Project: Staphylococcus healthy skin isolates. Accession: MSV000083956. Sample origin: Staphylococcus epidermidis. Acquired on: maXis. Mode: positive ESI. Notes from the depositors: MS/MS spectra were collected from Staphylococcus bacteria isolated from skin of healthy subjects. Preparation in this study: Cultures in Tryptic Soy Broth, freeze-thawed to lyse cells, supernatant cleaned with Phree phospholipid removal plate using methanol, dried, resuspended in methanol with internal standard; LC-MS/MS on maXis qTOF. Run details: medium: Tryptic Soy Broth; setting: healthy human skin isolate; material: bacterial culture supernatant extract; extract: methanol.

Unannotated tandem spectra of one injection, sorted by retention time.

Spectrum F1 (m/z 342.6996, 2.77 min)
243.134 = 1000
230.114 = 773
213.086 = 748
215.139 = 481
133.060 = 311
132.102 = 302
213.158 = 162
185.165 = 145
183.148 = 137
244.136 = 120
214.089 = 100
86.095 = 97
116.068 = 84
212.108 = 76
183.109 = 75
215.104 = 69
341.125 = 66
211.099 = 62

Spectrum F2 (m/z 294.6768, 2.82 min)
116.069 = 1000
263.147 = 743
235.153 = 190
122.068 = 131
264.150 = 117
183.149 = 114
86.094 = 65
95.062 = 49
209.074 = 36
251.150 = 31
266.157 = 29
246.128 = 26
118.074 = 24
95.045 = 23
236.148 = 21
227.094 = 20
119.086 = 20
158.034 = 20

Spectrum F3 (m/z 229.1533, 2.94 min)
229.151 = 1000
213.086 = 358
182.106 = 201
181.090 = 173
202.126 = 173
211.110 = 131
83.086 = 46

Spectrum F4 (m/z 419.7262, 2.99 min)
230.112 = 1000
365.216 = 154
231.110 = 127
240.173 = 122
213.084 = 113
183.149 = 97
245.128 = 88
116.069 = 81
337.224 = 79
217.131 = 75
399.194 = 73
252.132 = 61
155.078 = 56
261.122 = 39
230.056 = 37
229.145 = 37
232.117 = 35
342.102 = 35

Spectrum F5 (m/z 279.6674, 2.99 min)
120.080 = 1000
199.143 = 515
166.085 = 486
171.149 = 482
169.133 = 200
197.128 = 150
263.138 = 124
121.082 = 113
183.126 = 92
167.119 = 77
167.083 = 70
182.120 = 69
180.106 = 57
195.115 = 55
198.124 = 54
172.145 = 53
196.111 = 45
120.047 = 41

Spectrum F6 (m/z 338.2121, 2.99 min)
116.070 = 1000
237.133 = 251
220.106 = 128
166.060 = 87
238.139 = 46
117.072 = 45
110.071 = 40
209.135 = 38
251.143 = 36
261.136 = 36
231.099 = 31
279.148 = 31
130.093 = 25
178.132 = 24
304.204 = 24
212.103 = 22
223.155 = 22
86.094 = 21

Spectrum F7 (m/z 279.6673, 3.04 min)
120.080 = 1000
166.086 = 363
199.143 = 211
182.116 = 188
171.146 = 184
169.135 = 170
263.116 = 168
201.118 = 151
264.142 = 138
167.121 = 121
197.129 = 121
200.142 = 113
195.110 = 80
121.088 = 77
205.149 = 75
149.019 = 67
145.080 = 66
180.098 = 64

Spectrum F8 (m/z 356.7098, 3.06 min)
229.153 = 1000
240.142 = 192
230.160 = 178
227.175 = 109
153.105 = 95
197.128 = 77
337.197 = 71
255.151 = 64
183.150 = 63
198.120 = 62
223.119 = 61
231.158 = 61
201.123 = 55
217.130 = 52
183.117 = 51
212.158 = 51
155.080 = 49
177.111 = 48

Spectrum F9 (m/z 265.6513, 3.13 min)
127.084 = 1000
155.084 = 757
132.100 = 519
256.145 = 418
217.132 = 375
127.065 = 313
86.096 = 304
120.081 = 268
155.051 = 175
157.087 = 173
264.151 = 161
245.135 = 154
176.069 = 136
133.096 = 123
251.140 = 123
121.075 = 117
165.053 = 117
229.124 = 117

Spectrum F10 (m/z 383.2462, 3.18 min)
244.128 = 1000
213.158 = 370
185.164 = 299
147.076 = 121
310.213 = 108
326.245 = 107
227.104 = 106
169.134 = 97
245.131 = 96
197.127 = 70
214.165 = 49
308.232 = 37
327.249 = 36
211.144 = 34
86.094 = 33
338.203 = 32
183.150 = 32
186.166 = 32

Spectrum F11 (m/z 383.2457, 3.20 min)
244.126 = 1000
213.159 = 552
185.165 = 426
310.208 = 243
215.140 = 231
229.148 = 231
211.148 = 172
197.130 = 171
326.246 = 128
227.097 = 108
169.131 = 102
209.101 = 102
185.115 = 100
195.066 = 100
182.075 = 94
183.136 = 94
201.105 = 94
169.113 = 92

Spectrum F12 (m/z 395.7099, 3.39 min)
229.151 = 1000
217.134 = 769
116.068 = 461
261.121 = 433
237.136 = 365
245.127 = 361
120.081 = 349
230.163 = 271
350.170 = 238
155.081 = 220
136.074 = 216
326.170 = 188
148.065 = 171
156.087 = 144
332.151 = 136
86.099 = 134
212.102 = 133
318.143 = 133

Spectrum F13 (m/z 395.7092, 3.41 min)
229.153 = 1000
237.132 = 510
350.214 = 236
230.161 = 233
233.114 = 152
376.200 = 135
120.080 = 123
143.113 = 118
318.134 = 115
279.143 = 107
371.208 = 100
195.067 = 91
236.124 = 90
261.121 = 89
217.135 = 88
116.070 = 85
233.138 = 85
262.143 = 84

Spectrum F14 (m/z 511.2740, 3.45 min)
245.114 = 1000
283.128 = 658
396.211 = 557
116.070 = 371
342.177 = 152
171.148 = 145
199.140 = 144
455.270 = 143
511.274 = 126
397.212 = 112
284.133 = 108
368.221 = 105
246.116 = 96
229.152 = 95
217.129 = 82
373.172 = 72
195.107 = 68
472.294 = 68

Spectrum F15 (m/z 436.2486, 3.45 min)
185.169 = 1000
245.129 = 913
344.178 = 850
118.084 = 846
199.108 = 735
227.101 = 688
166.084 = 589
229.152 = 427
219.122 = 348
213.153 = 320
217.132 = 316
215.135 = 300
201.119 = 292
211.144 = 292
310.233 = 277
270.160 = 261
187.076 = 257
247.108 = 257

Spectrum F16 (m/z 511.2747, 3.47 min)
245.112 = 1000
283.126 = 433
116.070 = 281
396.211 = 253
171.147 = 190
511.277 = 141
199.142 = 141
246.116 = 137
342.183 = 112
217.132 = 112
215.138 = 107
284.128 = 94
229.155 = 83
263.134 = 73
244.131 = 70
427.265 = 69
455.260 = 66
414.216 = 63

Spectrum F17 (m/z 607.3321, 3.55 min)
230.111 = 1000
213.157 = 250
229.151 = 214
116.072 = 186
231.114 = 132
376.218 = 121
136.075 = 100
183.146 = 100
365.213 = 97
245.122 = 93
326.190 = 91
360.185 = 85
594.325 = 83
604.295 = 78
169.131 = 75
246.123 = 70
215.134 = 60
337.218 = 60

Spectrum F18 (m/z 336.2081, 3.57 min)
120.080 = 1000
132.103 = 449
171.145 = 370
296.198 = 258
245.123 = 231
195.116 = 213
217.132 = 195
279.166 = 161
86.094 = 101
169.128 = 97
167.116 = 93
168.123 = 91
314.189 = 91
103.056 = 88
199.138 = 88
197.126 = 85
200.143 = 81
263.138 = 80

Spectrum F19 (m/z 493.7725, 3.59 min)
116.070 = 1000
229.153 = 530
263.136 = 300
235.144 = 250
245.124 = 244
117.074 = 243
136.073 = 237
199.142 = 205
383.216 = 187
365.215 = 151
399.203 = 146
337.225 = 137
230.154 = 124
155.077 = 121
183.149 = 120
120.084 = 92
252.135 = 90
213.127 = 88

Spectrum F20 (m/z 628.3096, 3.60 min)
229.150 = 1000
344.182 = 608
245.117 = 321
230.110 = 318
183.149 = 310
215.136 = 266
255.114 = 266
201.122 = 245
116.069 = 239
283.105 = 214
328.188 = 212
583.314 = 208
380.158 = 203
360.196 = 178
211.144 = 177
469.253 = 171
383.224 = 168
247.115 = 166

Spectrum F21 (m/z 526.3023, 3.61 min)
526.301 = 1000
229.156 = 546
312.176 = 355
215.141 = 344
395.231 = 327
171.092 = 310
413.219 = 219
227.158 = 203
230.111 = 189
267.142 = 154
284.173 = 140
244.129 = 126
116.071 = 122
181.097 = 118
183.151 = 114
236.142 = 112
172.100 = 111
302.145 = 105

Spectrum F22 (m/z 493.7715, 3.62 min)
116.069 = 1000
229.154 = 979
326.210 = 254
263.143 = 205
480.276 = 175
183.146 = 140
360.197 = 136
230.153 = 128
217.134 = 125
233.118 = 121
235.148 = 110
245.132 = 108
185.154 = 104
365.223 = 104
195.112 = 101
491.249 = 101
171.109 = 100
399.196 = 98

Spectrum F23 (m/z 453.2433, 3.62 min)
166.086 = 1000
229.154 = 825
225.069 = 600
227.107 = 350
217.132 = 325
116.071 = 307
120.081 = 290
245.129 = 272
171.113 = 262
239.174 = 246
215.142 = 205
265.156 = 192
416.236 = 182
193.096 = 169
326.169 = 169
211.179 = 158
229.102 = 152
133.060 = 131

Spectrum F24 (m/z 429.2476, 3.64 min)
429.246 = 1000
229.155 = 604
215.136 = 474
298.174 = 449
296.101 = 421
116.073 = 293
227.153 = 272
159.090 = 240
167.062 = 206
297.109 = 190
171.109 = 181
312.174 = 177
218.070 = 173
120.065 = 166
171.087 = 164
215.090 = 143
271.089 = 137
211.140 = 135

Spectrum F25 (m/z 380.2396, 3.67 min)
229.154 = 1000
180.111 = 877
321.187 = 293
181.116 = 239
230.153 = 175
293.189 = 141
342.218 = 116
199.104 = 107
116.068 = 99
162.097 = 94
363.159 = 85
245.124 = 84
287.180 = 80
118.086 = 79
170.079 = 76
194.028 = 76
322.195 = 76
194.117 = 75

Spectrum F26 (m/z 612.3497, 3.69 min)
245.112 = 1000
230.112 = 489
287.148 = 363
174.065 = 324
229.152 = 286
183.147 = 272
259.156 = 217
230.162 = 151
227.095 = 127
215.144 = 118
298.205 = 117
246.114 = 112
212.104 = 111
344.182 = 110
116.067 = 109
326.211 = 108
173.129 = 104
288.164 = 101

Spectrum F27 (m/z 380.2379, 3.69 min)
229.156 = 1000
116.070 = 759
211.110 = 426
378.115 = 398
230.120 = 380
180.114 = 375
247.150 = 370
321.189 = 343
322.121 = 333
352.221 = 333
228.103 = 301
247.122 = 296
222.127 = 273
316.176 = 273
193.097 = 269
269.149 = 264
231.053 = 259
230.161 = 255

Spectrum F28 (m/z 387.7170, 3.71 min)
229.154 = 1000
285.141 = 288
302.157 = 281
200.123 = 165
245.135 = 165
385.234 = 161
228.115 = 159
326.209 = 150
243.094 = 139
175.095 = 125
197.098 = 122
203.058 = 118
217.134 = 116
327.213 = 116
166.081 = 112
168.099 = 112
211.137 = 110
330.685 = 109

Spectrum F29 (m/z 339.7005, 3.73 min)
116.070 = 1000
212.116 = 939
185.107 = 157
325.200 = 155
195.087 = 98
213.114 = 94
223.086 = 87
281.181 = 81
224.087 = 64
295.110 = 62
296.111 = 61
117.070 = 60
240.116 = 60
156.079 = 53
326.190 = 52
280.195 = 48
325.152 = 47
213.134 = 46

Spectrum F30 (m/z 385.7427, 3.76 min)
132.100 = 1000
171.148 = 951
342.179 = 705
120.081 = 569
199.145 = 485
215.136 = 333
229.153 = 300
217.141 = 290
116.073 = 272
117.080 = 251
130.008 = 251
343.189 = 241
284.120 = 215
247.159 = 208
280.171 = 205
169.129 = 195
227.105 = 192
86.097 = 185

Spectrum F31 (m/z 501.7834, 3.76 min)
229.153 = 1000
217.132 = 602
120.075 = 489
185.129 = 431
457.243 = 376
185.164 = 343
245.125 = 328
383.216 = 325
116.074 = 318
230.157 = 285
223.101 = 281
343.179 = 277
471.223 = 277
103.056 = 266
171.142 = 266
225.106 = 266
260.139 = 266
133.086 = 263

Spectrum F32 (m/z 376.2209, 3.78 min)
263.140 = 1000
174.128 = 812
376.216 = 696
259.154 = 493
232.148 = 370
239.134 = 297
231.144 = 264
254.138 = 261
374.186 = 254
164.023 = 228
167.071 = 217
284.132 = 210
229.155 = 203
176.138 = 199
243.172 = 199
185.089 = 192
203.148 = 188
244.166 = 188

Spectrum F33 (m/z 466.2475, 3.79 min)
229.156 = 1000
116.072 = 566
239.085 = 305
110.074 = 191
263.142 = 187
383.230 = 172
244.131 = 165
360.190 = 165
277.151 = 155
286.172 = 155
400.200 = 144
429.193 = 142
230.045 = 130
171.109 = 120
244.084 = 119
327.212 = 119
116.039 = 117
148.073 = 117

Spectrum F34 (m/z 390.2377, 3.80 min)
116.068 = 1000
229.156 = 891
291.169 = 759
326.198 = 613
277.155 = 584
245.165 = 577
121.098 = 526
215.127 = 526
169.117 = 511
249.086 = 511
289.107 = 511
348.174 = 511
343.096 = 482
132.082 = 453
228.145 = 431
277.221 = 424
204.141 = 416
274.156 = 402

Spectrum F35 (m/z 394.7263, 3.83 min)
229.154 = 1000
223.117 = 319
288.183 = 319
148.095 = 301
172.105 = 287
225.102 = 278
393.211 = 278
228.053 = 264
250.119 = 264
180.064 = 259
186.086 = 259
217.062 = 259
259.134 = 250
303.141 = 241
263.101 = 231
262.142 = 227
347.129 = 227
178.137 = 222

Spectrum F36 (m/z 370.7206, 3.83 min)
244.130 = 1000
301.186 = 430
160.114 = 290
273.196 = 259
169.130 = 195
197.118 = 116
127.088 = 104
302.187 = 99
245.133 = 97
274.190 = 96
116.070 = 90
227.094 = 86
266.135 = 72
301.231 = 71
244.090 = 67
130.068 = 66
166.087 = 66
336.284 = 57

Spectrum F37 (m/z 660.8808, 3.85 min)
344.178 = 1000
169.137 = 302
229.151 = 298
583.321 = 283
296.195 = 261
345.183 = 259
245.123 = 242
197.128 = 223
342.177 = 222
227.104 = 220
233.120 = 206
261.125 = 205
393.239 = 197
198.130 = 170
492.321 = 169
287.187 = 167
395.253 = 161
530.285 = 160

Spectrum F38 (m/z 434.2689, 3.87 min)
395.263 = 1000
296.196 = 789
169.131 = 557
197.127 = 348
132.100 = 322
133.107 = 246
121.063 = 211
243.134 = 178
297.211 = 172
365.257 = 160
117.075 = 148
120.080 = 148
396.268 = 148
173.139 = 145
342.178 = 145
229.164 = 133
255.138 = 129
195.108 = 123

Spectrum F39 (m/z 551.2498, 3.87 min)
551.247 = 1000
533.229 = 180
420.147 = 142
230.115 = 138
229.154 = 100
438.168 = 97
323.094 = 93
251.135 = 88
305.084 = 80
255.112 = 66
326.211 = 63
245.126 = 61
116.070 = 60
200.136 = 60
227.112 = 56
342.119 = 48
229.113 = 47
283.114 = 47

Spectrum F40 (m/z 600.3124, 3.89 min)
247.118 = 1000
275.116 = 785
485.255 = 695
372.166 = 580
229.154 = 429
600.315 = 412
245.133 = 244
263.141 = 239
360.196 = 239
326.210 = 238
230.115 = 231
116.068 = 230
248.119 = 193
183.148 = 184
383.231 = 183
361.199 = 153
486.246 = 144
217.133 = 128

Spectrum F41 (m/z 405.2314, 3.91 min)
244.132 = 1000
229.130 = 257
227.102 = 247
370.211 = 221
245.131 = 206
223.139 = 203
239.172 = 181
342.224 = 141
226.116 = 123
371.205 = 116
353.201 = 108
211.170 = 105
352.199 = 96
258.100 = 91
243.140 = 89
284.113 = 89
258.058 = 81
212.186 = 80

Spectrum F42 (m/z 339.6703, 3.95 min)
116.069 = 1000
325.141 = 772
258.065 = 644
231.112 = 235
244.113 = 145
240.010 = 131
240.054 = 131
257.062 = 127
310.068 = 118
326.138 = 108
118.079 = 106
231.136 = 106
270.158 = 98
312.180 = 98
324.926 = 94
259.062 = 81
280.138 = 81
183.135 = 79

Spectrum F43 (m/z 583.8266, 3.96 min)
344.182 = 1000
360.190 = 910
227.104 = 718
263.141 = 712
229.157 = 600
241.159 = 368
231.118 = 365
230.115 = 284
245.118 = 277
230.158 = 269
213.155 = 254
342.185 = 245
198.121 = 239
454.215 = 224
455.256 = 219
326.192 = 215
361.191 = 200
314.182 = 196

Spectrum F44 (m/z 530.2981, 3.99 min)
229.154 = 1000
530.294 = 601
255.111 = 268
116.071 = 230
283.109 = 184
215.139 = 167
211.138 = 164
118.091 = 162
167.089 = 154
380.158 = 154
227.120 = 143
217.150 = 121
314.073 = 120
442.258 = 118
392.142 = 116
396.225 = 110
169.095 = 105
303.146 = 103

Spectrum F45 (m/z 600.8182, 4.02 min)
229.154 = 1000
116.072 = 433
183.158 = 351
461.283 = 338
195.141 = 298
411.199 = 272
245.120 = 269
175.089 = 246
233.129 = 236
127.095 = 226
477.221 = 220
158.103 = 216
229.119 = 216
230.114 = 216
399.209 = 213
513.274 = 213
219.133 = 207
426.233 = 207

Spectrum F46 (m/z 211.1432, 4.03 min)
211.140 = 1000
164.110 = 365
183.159 = 224
154.071 = 201
122.064 = 194
114.091 = 147
192.102 = 107
185.179 = 74
184.077 = 67
182.112 = 60

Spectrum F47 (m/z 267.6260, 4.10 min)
185.076 = 1000
212.075 = 444
227.111 = 444
110.070 = 296
167.061 = 292
186.073 = 282
249.124 = 273
223.157 = 199
184.080 = 167
199.178 = 56

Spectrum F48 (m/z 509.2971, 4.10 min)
281.147 = 1000
394.236 = 723
116.067 = 630
509.294 = 582
229.152 = 568
215.127 = 481
326.204 = 310
245.109 = 266
366.235 = 247
395.237 = 247
282.146 = 236
394.206 = 231
230.152 = 215
244.126 = 207
507.323 = 198
157.098 = 177
348.112 = 177
233.094 = 174

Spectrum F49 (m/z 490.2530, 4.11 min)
229.153 = 1000
229.113 = 181
116.070 = 173
211.143 = 151
230.151 = 139
409.297 = 133
130.052 = 129
314.214 = 129
441.230 = 129
197.127 = 126
231.170 = 120
359.164 = 120
173.128 = 114
409.225 = 114
255.087 = 112
287.078 = 108
148.112 = 106
183.148 = 106

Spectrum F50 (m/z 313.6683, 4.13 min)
273.135 = 1000
116.070 = 792
301.128 = 600
178.059 = 178
206.056 = 148
188.044 = 136
183.148 = 126
274.124 = 118
302.139 = 101
160.047 = 72
116.045 = 66
117.073 = 66
273.059 = 62
179.064 = 56
303.136 = 53
255.117 = 40
189.047 = 38
86.095 = 34

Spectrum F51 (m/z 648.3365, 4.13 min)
229.155 = 1000
551.255 = 473
244.123 = 414
295.115 = 396
230.140 = 378
420.192 = 364
438.172 = 348
183.152 = 270
646.347 = 261
505.264 = 259
215.137 = 238
323.108 = 229
116.069 = 213
505.234 = 181
380.163 = 178
261.135 = 169
294.139 = 169
322.141 = 162

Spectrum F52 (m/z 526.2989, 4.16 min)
229.150 = 1000
116.066 = 308
229.107 = 289
381.272 = 237
167.084 = 234
284.171 = 230
239.153 = 224
217.107 = 211
197.117 = 208
266.112 = 208
272.186 = 205
132.101 = 201
424.303 = 201
334.183 = 195
412.202 = 195
283.156 = 192
271.787 = 188
233.138 = 185

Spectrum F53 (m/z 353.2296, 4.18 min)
235.109 = 1000
101.060 = 594
340.237 = 421
86.098 = 406
155.093 = 399
337.015 = 384
351.225 = 384
240.134 = 263
104.054 = 256
192.240 = 158
231.124 = 158
183.095 = 98

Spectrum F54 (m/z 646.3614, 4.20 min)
646.361 = 1000
360.192 = 781
263.134 = 409
229.156 = 372
245.112 = 221
259.181 = 166
244.126 = 146
252.138 = 145
551.259 = 142
638.838 = 140
326.189 = 138
287.174 = 132
532.272 = 126
230.156 = 122
361.201 = 119
371.178 = 119
360.146 = 116
644.011 = 109

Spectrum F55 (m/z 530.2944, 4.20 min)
229.147 = 1000
530.295 = 687
155.082 = 390
231.163 = 329
230.161 = 319
270.134 = 274
527.304 = 268
226.128 = 229
86.095 = 226
515.247 = 219
278.009 = 216
229.105 = 200
244.076 = 197
331.118 = 187
339.215 = 187
292.140 = 184
102.039 = 171
364.184 = 165

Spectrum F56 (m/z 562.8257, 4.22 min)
344.179 = 1000
116.073 = 899
230.116 = 880
199.120 = 624
193.096 = 612
229.148 = 558
171.147 = 535
120.081 = 457
119.087 = 403
327.223 = 403
245.133 = 388
326.173 = 380
221.097 = 353
472.250 = 337
215.137 = 326
405.195 = 322
118.081 = 314
323.116 = 291

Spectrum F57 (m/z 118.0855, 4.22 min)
118.085 = 1000
117.956 = 179

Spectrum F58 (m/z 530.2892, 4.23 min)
229.156 = 1000
530.294 = 591
197.133 = 297
120.079 = 277
283.106 = 246
247.144 = 200
376.241 = 191
211.145 = 180
352.140 = 171
277.154 = 169
214.130 = 163
181.134 = 160
473.258 = 160
324.207 = 157
116.061 = 149
271.143 = 143
116.074 = 140
161.107 = 140

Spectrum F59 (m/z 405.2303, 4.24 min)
244.128 = 1000
227.104 = 543
229.147 = 270
392.288 = 216
386.175 = 206
158.057 = 203
342.209 = 200
162.104 = 197
326.169 = 187
213.095 = 184
224.153 = 181
229.117 = 178
219.124 = 175
208.003 = 168
289.068 = 168
243.155 = 162
211.144 = 159
148.059 = 152

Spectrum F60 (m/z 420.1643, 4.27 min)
420.167 = 1000
374.156 = 254
231.120 = 231
303.102 = 142
227.116 = 137
268.083 = 132
261.076 = 118
372.239 = 115
183.134 = 108
365.995 = 107
231.092 = 94
306.103 = 94
321.176 = 94
209.110 = 83
230.113 = 83
290.076 = 81
337.224 = 81
357.153 = 81

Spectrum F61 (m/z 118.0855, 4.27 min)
118.087 = 1000
117.961 = 134
118.064 = 117
117.087 = 91
117.913 = 43

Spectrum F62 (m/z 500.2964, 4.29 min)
464.283 = 1000
244.129 = 590
175.150 = 522
116.069 = 413
465.299 = 348
339.275 = 331
382.196 = 307
230.112 = 297
229.158 = 266
215.177 = 259
321.246 = 256
269.127 = 232
482.302 = 232
120.050 = 225
235.093 = 225
120.078 = 215
126.018 = 215
225.127 = 205

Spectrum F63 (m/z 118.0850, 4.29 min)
118.085 = 1000
88.648 = 142

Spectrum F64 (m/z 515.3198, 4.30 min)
273.197 = 1000
215.139 = 816
245.112 = 700
229.149 = 632
402.151 = 492
301.202 = 488
171.148 = 312
278.137 = 268
455.269 = 268
279.082 = 264
242.108 = 256
174.148 = 240
260.129 = 240
418.126 = 232
216.139 = 228
173.119 = 224
198.131 = 220
199.133 = 220

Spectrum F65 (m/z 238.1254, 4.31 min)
238.126 = 1000
165.061 = 100
110.102 = 94
161.096 = 91
223.078 = 64
161.115 = 56

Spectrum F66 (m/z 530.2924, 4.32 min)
229.154 = 1000
301.086 = 189
511.144 = 177
366.204 = 166
241.034 = 154
384.191 = 154
351.131 = 151
332.144 = 138
175.099 = 133
223.104 = 133
171.106 = 130
262.126 = 126
301.176 = 121
267.119 = 119
281.829 = 117
172.052 = 114
226.088 = 114
156.099 = 112

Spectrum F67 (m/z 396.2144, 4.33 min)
229.153 = 1000
353.139 = 603
183.151 = 251
326.145 = 244
354.136 = 230
240.032 = 216
316.124 = 216
258.054 = 214
325.129 = 209
240.058 = 198
231.119 = 174
304.143 = 170
230.158 = 165
334.133 = 156
270.131 = 151
189.123 = 144
231.145 = 140
343.223 = 135

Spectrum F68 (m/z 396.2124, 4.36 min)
229.154 = 1000
326.144 = 210
258.063 = 169
230.147 = 151
325.141 = 144
240.051 = 120
353.134 = 111
93.047 = 102
185.161 = 102
354.128 = 91
267.127 = 84
207.041 = 81
231.107 = 78
259.067 = 75
394.094 = 73
232.126 = 72
334.145 = 72
257.078 = 71

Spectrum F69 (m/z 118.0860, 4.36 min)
118.084 = 1000
118.056 = 128

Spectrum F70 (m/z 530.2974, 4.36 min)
229.152 = 1000
273.134 = 201
530.293 = 198
206.057 = 196
230.153 = 136
301.129 = 75
277.116 = 66
116.067 = 62
217.069 = 59
233.113 = 56
200.067 = 55
169.071 = 54
245.132 = 54
346.082 = 54
186.117 = 52
261.142 = 52
321.130 = 51
378.189 = 51

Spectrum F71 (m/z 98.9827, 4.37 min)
98.984 = 1000
80.969 = 138

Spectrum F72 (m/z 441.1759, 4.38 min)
266.129 = 1000
294.123 = 323
441.178 = 262
439.371 = 214
296.102 = 175
185.072 = 166
267.131 = 160
419.130 = 143
213.162 = 141
167.057 = 128
168.057 = 112
249.106 = 112
213.062 = 110
305.172 = 85
376.195 = 82
263.198 = 77
244.135 = 76
439.287 = 75

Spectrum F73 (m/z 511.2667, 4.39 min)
245.112 = 1000
380.157 = 296
273.104 = 267
283.042 = 256
251.126 = 248
388.702 = 241
211.139 = 233
273.132 = 233
110.074 = 230
238.083 = 230
108.053 = 226
398.187 = 226
243.147 = 204
472.286 = 200
227.134 = 196
246.156 = 196
364.164 = 196
245.082 = 193

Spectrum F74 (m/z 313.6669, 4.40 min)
273.135 = 1000
116.071 = 629
301.126 = 253
274.137 = 219
273.100 = 201
206.055 = 197
188.049 = 173
205.069 = 154
231.124 = 108
186.098 = 99
217.069 = 80
117.073 = 65
183.154 = 63
232.134 = 57
295.225 = 57
86.098 = 48
194.112 = 48
109.100 = 47
